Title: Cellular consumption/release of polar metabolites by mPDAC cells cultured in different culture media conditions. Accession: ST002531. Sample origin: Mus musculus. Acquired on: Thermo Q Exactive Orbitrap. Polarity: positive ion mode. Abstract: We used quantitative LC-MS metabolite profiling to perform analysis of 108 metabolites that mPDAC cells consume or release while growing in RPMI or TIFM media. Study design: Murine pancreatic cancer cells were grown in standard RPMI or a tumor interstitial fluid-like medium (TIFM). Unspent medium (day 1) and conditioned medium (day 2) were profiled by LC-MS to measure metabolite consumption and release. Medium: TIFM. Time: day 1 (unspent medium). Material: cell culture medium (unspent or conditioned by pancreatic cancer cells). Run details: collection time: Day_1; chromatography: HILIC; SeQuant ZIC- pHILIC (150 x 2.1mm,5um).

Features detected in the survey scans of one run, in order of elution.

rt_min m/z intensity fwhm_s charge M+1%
10.10 104.066 2.9e5 4 - -
10.10 164.121 2.3e5 14 - -
10.10 526.053 2.1e5 11 - -
10.10 313.176 1.5e5 13 - -
10.12 219.077 3.6e5 9 - -
10.12 151.008 2.9e5 19 - -
10.12 104.060 2.9e5 8 - -
10.12 196.092 2.5e5 6 - -
10.12 179.084 2.5e5 11 - -
10.12 186.107 2.5e5 17 - -
10.12 79.029 2.4e5 21 - -
10.12 164.067 2.3e5 18 - -
10.12 335.038 2.2e5 8 - -
10.12 159.057 1.7e5 11 - -
10.12 156.114 1.2e5 11 - -
10.14 146.981 4.9e5 30 - -
10.14 204.124 4.9e5 53 - -
10.14 104.062 2.2e5 12 - -
10.14 277.200 2.1e5 15 - -
10.14 186.088 1.8e5 14 - -
10.14 295.001 1.8e5 9 - -
10.14 290.270 1.7e5 11 - -
10.14 342.203 1.6e5 12 - -
10.16 169.986 4.2e5 14 - -
10.16 248.135 2.1e5 10 - -
10.16 286.153 1.9e5 8 - -
10.16 172.990 1.6e5 8 - -
10.18 128.071 9.4e5 14 - -
10.18 339.346 3.8e5 15 - -
10.18 90.074 3.2e5 11 - -
10.18 127.087 2.9e5 25 - -
10.18 240.143 2.7e5 20 - -
10.20 267.099 1.9e5 10 - -
10.20 173.121 1.6e5 8 - -
10.20 152.102 1.6e5 7 - -
10.20 160.097 1.4e5 10 - -
10.22 219.098 4.4e5 13 - -
10.22 174.076 3.5e5 13 - -
10.22 212.140 2.9e5 24 - -
10.22 203.053 1.6e5 7 - -
10.22 211.013 1.2e5 7 - -
10.22 93.019 7.5e4 6 - -
10.24 155.043 5.0e5 18 - -
10.24 210.138 2.5e5 8 - -
10.24 330.074 1.8e5 6 - -
10.24 168.097 1.7e5 13 - -
10.24 257.150 1.5e5 11 - -
10.24 244.191 1.2e5 10 - -
10.24 98.072 1.1e5 8 - -
10.24 131.092 8.4e4 8 - -
10.26 105.043 5.6e5 18 - -
10.26 318.125 5.2e5 12 - -
10.26 209.135 2.8e5 11 - -
10.26 145.098 2.8e5 14 - -
10.26 261.122 2.0e5 7 - -
10.26 163.108 1.3e5 8 - -
10.26 87.046 8.8e4 7 - -
10.28 292.153 2.5e5 12 - -
10.30 315.159 7.1e5 18 - -
10.30 234.078 5.8e5 11 - -
10.30 150.087 3.7e5 11 - -
10.32 84.045 8.3e5 13 - -
10.32 86.096 3.0e5 7 - -
10.34 184.037 5.7e5 11 - -
10.34 184.042 4.7e5 6 - -
10.34 423.998 4.6e5 9 - -
10.34 469.815 3.2e5 4 - -
10.34 261.048 2.2e5 8 - -
10.34 138.040 2.2e5 11 - -
10.36 221.081 4.5e5 9 - -
10.36 358.126 4.0e5 13 - -
10.36 287.218 3.8e5 14 - -
10.36 128.709 3.2e5 16 - -
10.36 97.533 2.7e5 18 - -
10.38 638.000 7.0e5 15 - -
10.38 350.415 4.9e5 19 - -
10.38 301.948 4.7e5 12 - -
10.38 192.272 3.8e5 16 - -
10.38 138.055 3.8e5 8 - -
10.38 188.447 3.7e5 7 - -
10.38 98.833 3.5e5 8 - -
10.38 256.782 3.4e5 16 - -
10.38 211.765 3.2e5 16 - -
10.38 411.559 2.9e5 11 - -
10.38 115.618 2.4e5 16 - -
10.38 93.455 2.3e5 16 - -
10.38 158.611 2.2e5 20 - -
10.38 81.207 2.2e5 11 - -
10.38 78.100 1.9e5 8 - -
10.40 638.025 8.9e5 9 - -
10.40 427.107 6.8e5 11 - -
10.40 166.027 6.3e5 11 - -
10.40 523.465 5.4e5 13 - -
10.40 176.056 4.9e5 9 - -
10.40 168.776 4.0e5 13 - -
10.40 469.807 3.4e5 6 - -
10.40 80.974 3.3e5 9 - -
10.40 94.785 2.8e5 14 - -
10.40 113.241 2.8e5 18 - -
10.40 176.484 2.7e5 8 - -
10.40 108.151 2.5e5 14 - -
10.40 106.000 2.3e5 20 - -
10.40 74.540 2.3e5 12 - -
10.40 155.739 2.2e5 14 - -
10.40 84.881 2.2e5 8 - -
10.41 106.069 9.8e5 11 - -
10.41 88.058 9.3e5 13 - -
10.41 353.109 7.0e5 9 - -
10.41 662.508 6.8e5 9 - -
10.41 263.050 6.4e5 12 - -
10.41 424.006 6.4e5 13 - -
10.41 148.069 6.2e5 7 - -
10.41 184.731 4.6e5 13 - -
10.41 294.447 4.5e5 14 - -
10.41 159.442 4.5e5 13 - -
10.41 384.586 4.4e5 14 - -
10.41 159.561 4.4e5 14 - -
10.41 245.197 4.3e5 11 - -
10.41 216.328 4.1e5 16 - -
10.41 260.830 4.0e5 8 - -
10.41 92.483 3.7e5 14 - -
10.41 232.649 3.4e5 13 - -
10.41 107.608 3.4e5 13 - -
10.41 149.338 3.3e5 15 - -
10.41 119.329 3.3e5 15 - -
10.41 173.116 3.2e5 9 - -
10.41 152.945 3.2e5 11 - -
10.41 74.231 2.9e5 7 - -
10.41 71.804 2.8e5 15 - -
10.41 271.363 2.8e5 14 - -
10.41 80.151 2.7e5 18 - -
10.41 71.073 2.7e5 7 - -
10.41 485.010 2.6e5 12 - -
10.41 85.261 2.6e5 20 - -
10.41 150.225 2.6e5 15 - -
10.41 119.963 2.6e5 15 - -
10.41 109.254 2.4e5 18 - -
10.41 115.018 2.4e5 15 - -
10.41 104.427 2.3e5 18 - -
10.41 87.603 2.1e5 7 - -
10.41 85.213 2.0e5 12 - -
10.41 74.234 2.0e5 11 - -
10.41 72.699 2.0e5 15 - -
10.43 154.075 6.4e5 8 - -
10.43 365.190 6.3e5 12 - -
10.43 865.307 6.3e5 18 - -
10.43 340.029 5.9e5 21 - -
10.43 221.040 4.3e5 13 - -
10.43 250.889 4.1e5 14 - -
10.43 136.105 3.9e5 16 - -
10.43 183.121 3.7e5 12 - -
10.43 92.482 3.6e5 15 - -
10.43 146.713 3.3e5 15 - -
10.43 506.435 3.3e5 16 - -
10.43 103.912 3.3e5 16 - -
10.43 143.322 3.2e5 8 - -
10.43 437.020 3.1e5 11 - -
10.43 109.809 3.1e5 16 - -
10.43 74.240 3.0e5 13 - -
10.43 264.962 2.9e5 18 - -
10.43 125.920 2.8e5 15 - -
10.43 88.810 2.7e5 14 - -
10.43 82.647 2.5e5 9 - -
10.43 168.139 2.5e5 38 - -
10.43 102.889 2.4e5 20 - -
10.43 90.043 2.3e5 15 - -
10.45 113.071 8.7e5 20 - -
10.45 149.058 7.6e5 13 - -
10.45 134.064 5.2e5 13 - -
10.45 349.129 4.2e5 9 - -
10.45 144.157 2.9e5 13 - -
10.45 188.444 2.9e5 14 - -
10.45 74.222 2.5e5 13 - -
10.45 82.284 2.3e5 14 - -
10.45 121.251 2.2e5 8 - -
10.47 131.034 5.1e5 13 - -
10.47 753.775 2.7e5 13 - -
10.47 130.098 2.6e5 8 - -
10.49 204.106 8.1e5 12 - -
10.49 119.065 7.3e5 15 - -
10.49 359.149 7.2e5 15 - -
10.49 351.199 7.2e5 11 - -
10.49 148.076 5.6e5 5 - -
10.49 148.044 5.5e5 13 - -
10.49 70.065 4.8e5 11 - -
10.49 553.858 4.3e5 7 - -
10.49 270.139 4.1e5 4 - -
10.49 153.060 4.0e5 12 - -
10.49 165.626 3.5e5 14 - -
10.49 329.149 1.8e5 8 - -
10.51 133.098 4.1e5 16 - -
10.51 387.192 4.0e5 7 - -
10.51 153.096 3.6e5 9 - -
10.51 116.071 3.5e5 20 - -
10.51 148.097 2.7e5 11 - -
10.51 79.029 2.6e5 31 - -
10.53 357.220 4.0e5 5 - -
10.53 176.126 3.7e5 7 - -
10.53 176.085 3.2e5 6 - -
10.53 153.062 2.7e5 8 - -
